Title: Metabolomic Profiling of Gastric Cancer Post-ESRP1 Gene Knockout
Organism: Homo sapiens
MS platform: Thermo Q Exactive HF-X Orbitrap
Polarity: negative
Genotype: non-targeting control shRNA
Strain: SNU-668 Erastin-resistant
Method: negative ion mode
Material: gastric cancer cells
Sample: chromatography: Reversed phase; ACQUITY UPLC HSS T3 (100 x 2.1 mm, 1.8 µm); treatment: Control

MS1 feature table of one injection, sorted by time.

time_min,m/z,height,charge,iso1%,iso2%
2.75,642.5838,3.9e5,-,-,-
2.75,316.1510,4.0e5,-,-,-
2.76,662.0948,3.7e5,2,48,-
2.76,509.5730,2.9e5,-,-,-
2.77,80.9738,1.2e6,-,-,-
2.77,437.5817,2.8e5,-,-,-
2.77,654.0971,3.4e5,-,-,-
2.78,102.9557,1.3e6,-,-,-
2.78,501.5759,2.7e5,2,51,-
2.78,426.5596,3.4e5,2,42,-
2.80,438.0732,5.0e5,2,26,-
2.80,878.9086,3.0e5,2,99,-
2.80,374.1563,2.8e5,-,-,-
2.81,579.0800,5.4e5,-,-,-
2.81,590.5939,4.4e5,2,49,-
2.81,130.0863,1.9e6,-,-,-
2.82,96.9685,2.4e6,-,-,-
2.82,102.9557,1.2e6,-,-,-
2.82,221.0927,1.1e6,1,14,-
2.82,90.9860,6.1e5,-,-,-
2.82,357.0887,1.4e6,-,-,-
2.82,219.1062,9.8e5,1,10,-
2.82,579.5743,3.1e5,2,48,-
2.83,96.9685,2.5e6,-,-,-
2.83,267.0961,6.1e5,1,17,-
2.83,276.0618,3.4e5,-,-,-
2.83,146.0813,3.2e5,-,-,-
2.83,90.9993,2.9e5,-,-,-
2.83,254.0799,4.1e5,-,-,-
2.84,227.1033,1.5e6,1,12,-
2.84,90.0266,9.6e5,-,-,-
2.85,130.0863,2.0e6,-,-,-
2.85,591.0863,3.1e5,2,53,-
2.85,602.6005,2.8e5,2,42,-
2.85,102.9557,1.2e6,-,-,-
2.85,265.8507,3.0e5,-,-,-
2.86,180.8989,3.2e5,-,-,-
2.86,80.9738,1.3e6,-,-,-
2.86,90.9858,6.0e5,-,-,-
2.86,610.5971,2.7e5,2,56,-
2.87,96.9685,2.5e6,-,-,-
2.87,91.0044,6.6e5,-,-,-
2.87,344.1823,3.6e5,-,-,-
2.87,102.9557,1.4e6,-,-,-
2.89,259.1298,7.1e5,-,-,-
2.89,273.1092,1.3e6,1,14,-
2.89,149.0267,4.4e5,-,-,-
2.90,96.9685,2.4e6,-,-,-
2.90,120.9538,6.5e5,-,-,-
2.91,80.9738,1.2e6,-,-,-
2.91,102.9557,1.5e6,-,-,-
2.92,92.9269,1.3e6,-,-,-
2.94,80.9738,1.3e6,-,-,-
2.94,392.1572,4.0e5,1,24,-
2.94,450.1623,3.9e5,1,25,-
2.95,345.1774,4.7e5,1,17,-
2.95,90.9868,6.7e5,-,-,-
2.96,359.1568,3.0e5,-,-,-
2.96,92.9269,1.4e6,-,-,-
2.96,315.1672,5.6e5,-,-,-
2.96,173.9254,2.8e5,-,-,-
2.97,197.9018,4.4e5,-,-,-
2.97,686.1406,2.3e6,1,26,9
2.97,149.0269,1.0e6,1,9,-
2.98,96.9685,2.3e6,-,-,-
2.98,176.0379,3.0e5,-,-,-
2.98,334.1406,2.8e5,-,-,-
2.99,117.0547,3.3e5,-,-,-
3.02,96.9685,2.3e6,-,-,-
3.03,244.1300,1.9e6,1,12,-
3.03,92.9269,1.5e6,-,-,-
3.03,203.8438,3.3e5,-,-,-
3.04,382.5498,2.2e6,1,11,-
3.04,122.9510,3.1e5,-,-,-
3.04,226.9655,7.5e5,-,-,-
3.05,80.9738,1.4e6,-,-,-
3.06,227.1397,2.8e5,-,-,-
3.06,90.9993,2.8e5,-,-,-
3.06,102.9876,2.7e5,-,-,-
3.06,82.9708,6.6e5,-,-,-
3.07,92.9269,1.6e6,-,-,-
3.07,219.8450,4.3e5,-,-,-
3.07,458.1788,3.0e5,-,-,-
3.07,93.0068,5.1e5,-,-,-
3.08,102.9557,1.5e6,-,-,-
3.08,152.9434,3.3e5,-,-,-
3.09,96.9685,2.1e6,-,-,-
3.09,259.8160,8.4e5,-,-,-
3.09,371.1930,4.3e5,-,-,-
3.09,382.1000,1.6e6,1,18,-
3.09,189.8699,4.3e5,-,-,-
3.09,112.9221,4.0e5,-,-,-
3.09,92.9269,1.7e6,-,-,-
3.09,209.8333,1.6e6,-,-,-
3.09,766.1071,2.7e5,-,-,-
3.10,221.8421,3.0e5,-,-,-
3.10,332.1461,3.0e5,-,-,-
3.11,139.9208,3.6e5,-,-,-
3.12,216.9367,6.5e5,-,-,-
3.12,96.9685,2.1e6,-,-,-
